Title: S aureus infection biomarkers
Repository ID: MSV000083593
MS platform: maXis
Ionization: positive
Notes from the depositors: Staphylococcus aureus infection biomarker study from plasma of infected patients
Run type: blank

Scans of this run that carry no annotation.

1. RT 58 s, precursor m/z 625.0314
Large (>50%)	622.029
Medium (15-50%)	540.003,623.030
Small (<15%)	393.969,455.990,477.988,558.015

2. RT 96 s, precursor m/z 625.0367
Large (>50%)	622.028
Medium (15-50%)	623.031
Small (<15%)	455.988,475.993,477.990,540.006,558.016

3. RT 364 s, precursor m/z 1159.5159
Large (>50%)	120.078,248.123,416.213
Medium (15-50%)	121.083,136.075,147.076,169.094,270.142,288.153,398.207,417.215,702.340
Small (<15%)	101.069,544.272

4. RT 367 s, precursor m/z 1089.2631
Large (>50%)	120.079,136.076,416.211
Medium (15-50%)	129.100,147.077,173.125,230.115,248.125,398.196,417.210,440.209
Small (<15%)	171.112,270.144,283.141

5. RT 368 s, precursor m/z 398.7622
Large (>50%)	337.203
Medium (15-50%)	163.012,319.194,331.212,338.208,339.214
Small (<15%)	172.957,184.073,257.104,313.196,320.194,321.212,340.224,357.232

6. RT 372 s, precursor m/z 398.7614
Large (>50%)	337.203
Medium (15-50%)	124.998,163.013,184.071,313.207,319.194,331.211,338.207,339.215
Small (<15%)	86.096,216.975,295.190,320.197,355.213

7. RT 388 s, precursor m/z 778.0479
Large (>50%)	146.981,184.072,597.485
Medium (15-50%)	478.329,502.326,575.503,721.477
Small (<15%)	95.087,479.331,503.338,576.472,576.513,597.420,598.479

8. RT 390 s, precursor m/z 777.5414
Large (>50%)	146.980,184.072
Medium (15-50%)	478.328,575.502,597.482,721.484
Small (<15%)	124.999,185.079,239.227,502.326,503.324,504.348,598.482,722.476

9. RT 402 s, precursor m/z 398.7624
Large (>50%)	337.203
Medium (15-50%)	163.014,184.071,313.202,319.194,331.215,338.206,339.218
Small (<15%)	86.094,124.996,258.037,320.201,321.209,355.219

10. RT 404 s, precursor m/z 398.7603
Large (>50%)	337.204
Medium (15-50%)	184.072,319.195,331.215,338.209,339.215
Small (<15%)	86.095,124.998,163.013,181.024,216.977,313.210,314.211,321.209

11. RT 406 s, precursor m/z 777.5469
Large (>50%)	184.072
Medium (15-50%)	146.980,502.329,575.501,597.485,721.476
Small (<15%)	185.075,478.331,598.494,722.487

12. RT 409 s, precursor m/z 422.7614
Large (>50%)	367.193
Medium (15-50%)	86.097,124.998,163.015,184.072,339.218,368.192
Small (<15%)	181.024,216.978,227.054,255.083,331.217,343.201,345.208

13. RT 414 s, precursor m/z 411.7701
Large (>50%)	337.203
Medium (15-50%)	319.195,321.205,339.221
Small (<15%)	86.095,125.000,163.018,184.073,198.970,320.204,337.154,338.212,355.213,359.248

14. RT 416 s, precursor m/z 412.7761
Large (>50%)	337.205
Medium (15-50%)	184.071,319.193,323.220,339.215
Small (<15%)	124.995,163.017,166.069,216.980,320.195,321.218,338.208,340.223,341.235

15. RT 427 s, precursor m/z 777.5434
Large (>50%)	184.072
Medium (15-50%)	146.979,597.484,721.479
Small (<15%)	86.094,185.075,478.327,502.333,504.348,575.509,722.479

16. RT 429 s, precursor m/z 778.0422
Large (>50%)	146.981,184.072
Medium (15-50%)	575.500,597.484,721.475
Small (<15%)	185.076,478.326,502.327,503.333,504.345,576.509,598.486,722.479

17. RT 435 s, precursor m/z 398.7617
Large (>50%)	337.204
Medium (15-50%)	163.014,184.072,319.194,338.209,339.219
Small (<15%)	125.000,181.026,295.193,313.203,320.197,331.207,337.145,355.211

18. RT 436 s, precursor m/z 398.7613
Large (>50%)	337.203
Medium (15-50%)	163.015,184.073,319.192,331.214,338.206,339.221
Small (<15%)	124.999,216.981,313.199,320.204,321.207,337.134,355.214

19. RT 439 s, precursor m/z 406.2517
Large (>50%)	184.073
Medium (15-50%)	163.014,189.007,262.250,335.164
Small (<15%)	86.095,124.997,174.993,181.041,185.014,187.002,203.021,215.013,337.200

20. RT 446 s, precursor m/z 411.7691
Large (>50%)	337.202
Medium (15-50%)	124.998,163.013,184.072,319.192,339.221
Small (<15%)	87.093,185.077,189.001,198.955,320.198,321.207,338.205,359.245

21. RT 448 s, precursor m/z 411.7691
Large (>50%)	337.208
Medium (15-50%)	163.014,319.197,338.211,339.220
Small (<15%)	124.997,165.001,169.011,170.997,180.959,184.072,216.983,340.236,343.198

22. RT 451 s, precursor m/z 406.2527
Large (>50%)	184.074
Medium (15-50%)	124.998,140.981,163.015,262.256,334.168
Small (<15%)	174.993,185.007,185.077,203.018,216.978,233.081,264.264,333.150

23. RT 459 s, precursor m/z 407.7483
Large (>50%)	184.073
Medium (15-50%)	124.998,163.013,181.027
Small (<15%)	86.091,157.012,169.014,174.987,185.014,189.004,225.038,262.252,334.168,335.172

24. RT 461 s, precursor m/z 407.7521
Large (>50%)	184.071
Medium (15-50%)	86.094,124.998,163.013,174.988,189.005,201.004,262.251,334.172,335.168
Small (<15%)	170.996,183.032,185.071,333.147

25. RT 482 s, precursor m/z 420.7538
Large (>50%)	184.072
Medium (15-50%)	124.998,140.983,163.015,174.986,185.010,189.006
Small (<15%)	169.009,170.994,176.987,181.027,199.028,334.168,419.253

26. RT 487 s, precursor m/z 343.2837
Large (>50%)	184.071,264.265
Medium (15-50%)	124.995,265.266
Small (<15%)	185.070,262.246,265.240

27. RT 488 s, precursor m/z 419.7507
Large (>50%)	163.013,184.073
Medium (15-50%)	124.996,130.998,140.980,166.999,176.989,181.017,185.024,189.001,211.025,223.032
Small (<15%)	169.015,174.990

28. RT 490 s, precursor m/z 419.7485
Large (>50%)	163.015,184.072
Medium (15-50%)	125.000,154.999,157.017,174.988,181.023,185.013,191.002
Small (<15%)	86.096,170.997,189.002,227.043,334.163

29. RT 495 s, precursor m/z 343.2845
Large (>50%)	184.071,264.267
Medium (15-50%)	124.998
Small (<15%)	82.064,98.984,185.074,265.270

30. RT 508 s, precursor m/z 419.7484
Large (>50%)	163.012,184.072
Medium (15-50%)	124.998,130.999,157.016,174.991,181.024,185.008,189.003
Small (<15%)	142.979,166.996,169.013,183.026,223.024

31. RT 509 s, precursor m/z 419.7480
Large (>50%)	184.072
Medium (15-50%)	124.999,163.015,174.987,185.013,203.019
Small (<15%)	86.094,102.090,140.986,181.022,189.007,191.002,191.035,225.038

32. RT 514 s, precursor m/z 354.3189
Large (>50%)	184.073
Medium (15-50%)	124.998,264.268
Small (<15%)	96.083,99.062,131.086,184.047,185.077,189.004,236.238,265.268

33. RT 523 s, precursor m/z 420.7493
Large (>50%)	163.014,184.071
Medium (15-50%)	124.998,166.998,169.014,170.991,181.026,185.006,189.004,190.998
Small (<15%)	157.015,174.987,199.025,209.011

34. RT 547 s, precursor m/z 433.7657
Large (>50%)	184.073
Small (<15%)	95.086,125.000,140.980,153.018,157.015,163.013,174.988,177.025,189.008,203.016,209.008,215.031,223.022

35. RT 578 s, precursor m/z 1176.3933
Large (>50%)	184.071
Small (<15%)	146.979,185.073,198.090,721.468,758.570,760.587,780.552,782.562,783.587,808.584

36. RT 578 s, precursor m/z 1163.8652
Large (>50%)	184.072
Small (<15%)	146.982,185.073,597.480,721.474,723.496,758.573,760.583,780.554,782.566,783.560,808.577

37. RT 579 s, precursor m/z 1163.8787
Large (>50%)	184.071
Small (<15%)	146.980,185.076,597.481,599.498,723.496,758.583,760.592,780.551,781.550,782.570,783.575,786.604,808.595

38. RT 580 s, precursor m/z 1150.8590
Large (>50%)	184.072
Small (<15%)	146.981,185.075,597.484,721.483,723.504,758.564,759.578,760.589,761.597,780.549,781.555,782.568,783.568

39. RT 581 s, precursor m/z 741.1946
Large (>50%)	184.072,299.060
Medium (15-50%)	167.054,239.095,281.050,300.061,359.027
Small (<15%)	149.044,225.042,285.008,301.059,344.977,355.068,415.034

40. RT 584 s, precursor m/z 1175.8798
Large (>50%)	184.072
Small (<15%)	146.979,185.074,597.476,721.496,723.488,758.580,760.594,780.549,782.569,783.568,808.574,809.591,810.587

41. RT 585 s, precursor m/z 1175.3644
Large (>50%)	184.071
Small (<15%)	86.095,146.980,185.075,597.481,721.488,723.493,758.568,760.586,780.550,782.567,808.591,810.596

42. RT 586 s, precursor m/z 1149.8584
Large (>50%)	184.072
Medium (15-50%)	780.550
Small (<15%)	146.978,597.484,721.480,723.501,758.568,760.589,781.547,782.569,783.561

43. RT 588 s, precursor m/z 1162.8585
Large (>50%)	184.072
Medium (15-50%)	780.559,782.568
Small (<15%)	146.979,185.077,721.487,723.499,758.563,760.578,781.554,783.572,784.587,808.586,809.593

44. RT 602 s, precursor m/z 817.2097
Large (>50%)	184.071,239.093,299.060,355.068
Medium (15-50%)	167.055,225.041,285.009,300.062,356.068,357.066,359.027,415.035
Small (<15%)	185.075,281.052

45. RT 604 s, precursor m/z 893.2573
Large (>50%)	355.068
Medium (15-50%)	167.054,223.062,239.094,285.008,299.061,356.068,357.065,359.027,371.100,429.089
Small (<15%)	225.041,360.030,430.086

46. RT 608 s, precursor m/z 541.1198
Large (>50%)	541.119
Small (<15%)	149.045,151.040,167.052,225.041,282.278,283.281,299.061,300.034,301.056,302.055,346.977,347.977,521.512

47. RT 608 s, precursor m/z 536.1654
Large (>50%)	167.053,282.275,299.061
Medium (15-50%)	149.044,281.049,281.295,300.060,344.975,415.032
Small (<15%)	239.097,283.030,283.281,301.055,359.023

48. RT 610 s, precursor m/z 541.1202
Large (>50%)	541.122
Medium (15-50%)	282.278
Small (<15%)	147.064,149.049,167.050,169.055,225.066,283.281,299.056,300.063,300.299,301.061,302.055,311.299

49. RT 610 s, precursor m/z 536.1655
Large (>50%)	282.277,299.061
Medium (15-50%)	167.053,281.051,300.060,344.973
Small (<15%)	149.044,168.055,281.288,283.275,299.307,359.031,415.033,416.033

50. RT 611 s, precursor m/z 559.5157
Large (>50%)	559.514
Small (<15%)	165.093

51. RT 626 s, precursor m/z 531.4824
Large (>50%)	531.484
Small (<15%)	531.341,531.426

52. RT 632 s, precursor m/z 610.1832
Large (>50%)	239.093,285.009,299.060,355.069
Medium (15-50%)	167.054,221.084,356.069,357.067,418.996
Small (<15%)	149.043,266.998,281.051,286.009,300.061

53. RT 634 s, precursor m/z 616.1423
Large (>50%)	287.006,299.058,357.065,358.068,616.138
Medium (15-50%)	239.095,240.093,241.092,285.011,300.056,301.057,355.072,356.068,359.063

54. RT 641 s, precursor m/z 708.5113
Large (>50%)	495.268,551.328,607.390
Medium (15-50%)	439.198,496.267,552.334,608.394,663.455,664.441
Small (<15%)	383.148,440.201,551.221,553.324,609.406

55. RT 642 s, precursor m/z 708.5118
Large (>50%)	495.266,551.328,607.394
Medium (15-50%)	439.198,496.271,552.333,608.398,663.454
Small (<15%)	184.071,185.073,495.124,497.280,553.338,664.442

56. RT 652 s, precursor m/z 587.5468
Large (>50%)	587.545
Small (<15%)	288.158,585.527

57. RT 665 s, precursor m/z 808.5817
Large (>50%)	184.072
Medium (15-50%)	146.979
Small (<15%)	185.070,603.526,625.514,626.524,749.505

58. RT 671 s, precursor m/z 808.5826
Large (>50%)	184.072
Medium (15-50%)	146.980,625.524
Small (<15%)	125.000,185.077,603.549,623.506,747.502,749.509,808.576

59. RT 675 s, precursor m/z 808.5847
Large (>50%)	184.071
Medium (15-50%)	146.982,808.578
Small (<15%)	185.073,625.514,626.523,749.461,749.510,750.521

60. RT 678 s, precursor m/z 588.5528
Large (>50%)	587.550
Medium (15-50%)	588.549
